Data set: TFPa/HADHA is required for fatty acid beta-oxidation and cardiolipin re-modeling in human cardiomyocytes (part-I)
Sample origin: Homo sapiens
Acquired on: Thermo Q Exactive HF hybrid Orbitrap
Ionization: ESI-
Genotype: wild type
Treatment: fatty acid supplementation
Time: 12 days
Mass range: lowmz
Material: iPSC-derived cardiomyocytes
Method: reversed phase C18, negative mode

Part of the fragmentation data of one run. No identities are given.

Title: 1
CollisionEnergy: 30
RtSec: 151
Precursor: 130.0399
mz_values: [85.963, 88.003, 89.013, 92.109, 100.018, 130.040]
intensity_values: [9, 10, 44, 9, 10, 100]

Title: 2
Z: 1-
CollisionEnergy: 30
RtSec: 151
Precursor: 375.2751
mz_values: [156.613, 159.271, 220.685, 276.540, 342.568]
intensity_values: [48, 50, 100, 54, 50]

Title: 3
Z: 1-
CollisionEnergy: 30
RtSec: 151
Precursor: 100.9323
mz_values: [93.118, 100.932]
intensity_values: [1, 100]

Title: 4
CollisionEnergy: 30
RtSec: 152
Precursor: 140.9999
mz_values: [114.009, 122.914]
intensity_values: [100, 63]

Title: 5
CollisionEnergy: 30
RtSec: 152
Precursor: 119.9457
mz_values: [119.048, 120.019, 120.056, 120.370]
intensity_values: [5, 8, 100, 5]

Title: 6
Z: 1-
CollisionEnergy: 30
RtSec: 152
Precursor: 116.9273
mz_values: [90.008, 99.925, 116.927]
intensity_values: [2, 23, 100]

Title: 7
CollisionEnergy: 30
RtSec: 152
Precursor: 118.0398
mz_values: [91.029, 100.925, 118.040]
intensity_values: [42, 49, 100]

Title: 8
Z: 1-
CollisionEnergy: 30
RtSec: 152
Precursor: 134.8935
mz_values: [77.704, 129.595, 132.483, 134.894]
intensity_values: [1, 1, 2, 100]

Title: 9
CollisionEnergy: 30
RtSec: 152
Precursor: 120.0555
mz_values: [76.015, 120.056]
intensity_values: [5, 100]

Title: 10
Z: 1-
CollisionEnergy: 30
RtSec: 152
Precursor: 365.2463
mz_values: [94.924, 118.970, 200.890, 201.025, 225.194, 283.265]
intensity_values: [38, 35, 100, 27, 23, 55]

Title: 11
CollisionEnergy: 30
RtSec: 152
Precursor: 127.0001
mz_values: [79.889, 89.911, 99.412]
intensity_values: [88, 97, 100]

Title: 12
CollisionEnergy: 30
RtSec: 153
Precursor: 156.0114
mz_values: [92.049, 129.045, 147.123, 156.012]
intensity_values: [43, 2, 2, 100]

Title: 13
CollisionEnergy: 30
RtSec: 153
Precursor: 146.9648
mz_values: [83.625]
intensity_values: [100]

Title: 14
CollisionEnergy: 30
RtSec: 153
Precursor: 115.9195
mz_values: [89.013, 99.924, 115.920]
intensity_values: [73, 20, 100]

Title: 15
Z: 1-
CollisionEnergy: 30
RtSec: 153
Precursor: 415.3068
mz_values: [100.441, 220.737]
intensity_values: [55, 100]

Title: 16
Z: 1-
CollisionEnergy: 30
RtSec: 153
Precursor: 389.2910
mz_values: [150.960, 165.056, 214.808, 217.985, 218.006]
intensity_values: [47, 54, 58, 100, 57]

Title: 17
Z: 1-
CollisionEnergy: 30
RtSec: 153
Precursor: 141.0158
mz_values: [77.935, 128.992, 141.019]
intensity_values: [40, 42, 100]

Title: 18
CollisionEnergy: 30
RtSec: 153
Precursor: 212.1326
mz_values: [92.049, 136.043, 141.000, 146.096, 148.112, 156.011, 212.136]
intensity_values: [28, 19, 31, 49, 100, 20, 9]

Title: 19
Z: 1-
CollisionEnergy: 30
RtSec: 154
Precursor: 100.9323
mz_values: [99.925, 100.932, 100.966]
intensity_values: [76, 100, 1]

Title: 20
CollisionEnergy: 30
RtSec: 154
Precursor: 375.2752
mz_values: [211.852, 267.974, 372.976]
intensity_values: [93, 96, 100]

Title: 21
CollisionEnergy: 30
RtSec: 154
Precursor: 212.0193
mz_values: [92.049, 136.043, 141.001, 146.097, 148.112, 156.011]
intensity_values: [27, 20, 26, 42, 100, 22]

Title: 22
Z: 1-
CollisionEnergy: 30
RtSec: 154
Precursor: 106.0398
mz_values: [106.040]
intensity_values: [100]

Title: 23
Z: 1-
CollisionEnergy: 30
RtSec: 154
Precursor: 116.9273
mz_values: [90.008, 99.925, 116.927]
intensity_values: [2, 21, 100]

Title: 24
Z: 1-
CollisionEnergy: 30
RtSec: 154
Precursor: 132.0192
mz_values: [77.013, 81.962, 84.017, 91.029, 110.097]
intensity_values: [100, 18, 18, 27, 19]

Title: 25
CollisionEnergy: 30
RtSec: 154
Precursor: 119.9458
mz_values: [79.029, 90.763, 94.467, 98.658, 100.365, 111.729, 113.662, 116.431]
intensity_values: [100, 72, 71, 61, 73, 68, 74, 67]

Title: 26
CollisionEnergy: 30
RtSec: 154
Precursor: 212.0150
mz_values: [92.049, 134.027, 136.043, 141.000, 146.096, 148.112, 156.012]
intensity_values: [31, 6, 25, 27, 46, 100, 19]

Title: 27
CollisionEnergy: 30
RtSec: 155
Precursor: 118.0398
mz_values: [91.029, 100.925, 118.040]
intensity_values: [50, 47, 100]

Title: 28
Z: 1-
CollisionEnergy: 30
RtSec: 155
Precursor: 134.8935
mz_values: [90.141, 91.162, 96.729, 112.562, 130.532, 134.894]
intensity_values: [2, 2, 2, 2, 3, 100]

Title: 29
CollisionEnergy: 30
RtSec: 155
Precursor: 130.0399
mz_values: [89.013, 94.568, 104.753, 112.986, 130.040]
intensity_values: [55, 12, 13, 14, 100]

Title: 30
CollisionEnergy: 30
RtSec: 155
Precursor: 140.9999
mz_values: [94.427, 97.496]
intensity_values: [95, 100]

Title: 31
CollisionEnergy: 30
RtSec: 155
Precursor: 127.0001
mz_values: [89.769, 123.217]
intensity_values: [96, 100]

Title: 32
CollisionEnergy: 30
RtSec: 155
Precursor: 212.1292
mz_values: [92.049, 136.043, 141.000, 146.096, 148.112, 156.011]
intensity_values: [31, 22, 28, 47, 100, 21]

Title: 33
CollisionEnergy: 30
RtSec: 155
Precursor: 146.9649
mz_values: [71.954, 73.001, 73.035, 73.933, 75.991, 87.090, 87.916, 89.963, 93.909, 95.056, 98.129, 101.861, 118.842, 126.110, 131.085, 135.026]
intensity_values: [81, 78, 72, 82, 86, 81, 81, 82, 84, 80, 93, 89, 100, 98, 88, 91]

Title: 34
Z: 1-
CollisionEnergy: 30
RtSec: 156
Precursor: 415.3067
mz_values: [153.198, 192.957, 297.022, 331.763]
intensity_values: [100, 81, 79, 92]

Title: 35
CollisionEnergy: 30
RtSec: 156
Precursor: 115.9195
mz_values: [89.013, 89.821, 115.919]
intensity_values: [86, 11, 100]

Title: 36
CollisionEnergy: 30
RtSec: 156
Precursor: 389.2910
mz_values: [81.909, 84.638, 106.255, 109.487, 118.968, 156.600, 220.731, 224.933]
intensity_values: [67, 60, 53, 51, 83, 52, 94, 100]

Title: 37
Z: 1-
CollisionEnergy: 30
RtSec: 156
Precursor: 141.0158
mz_values: [79.791, 103.604, 105.643, 141.019]
intensity_values: [46, 47, 40, 100]

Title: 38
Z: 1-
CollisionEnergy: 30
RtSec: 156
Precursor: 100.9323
mz_values: [82.821, 100.932]
intensity_values: [1, 100]

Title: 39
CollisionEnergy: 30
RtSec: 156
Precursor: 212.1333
mz_values: [92.049, 136.043, 141.000, 146.096, 148.112, 156.011]
intensity_values: [32, 23, 31, 46, 100, 21]

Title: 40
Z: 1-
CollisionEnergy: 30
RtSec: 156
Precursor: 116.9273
mz_values: [90.009, 99.925, 116.927]
intensity_values: [2, 22, 100]
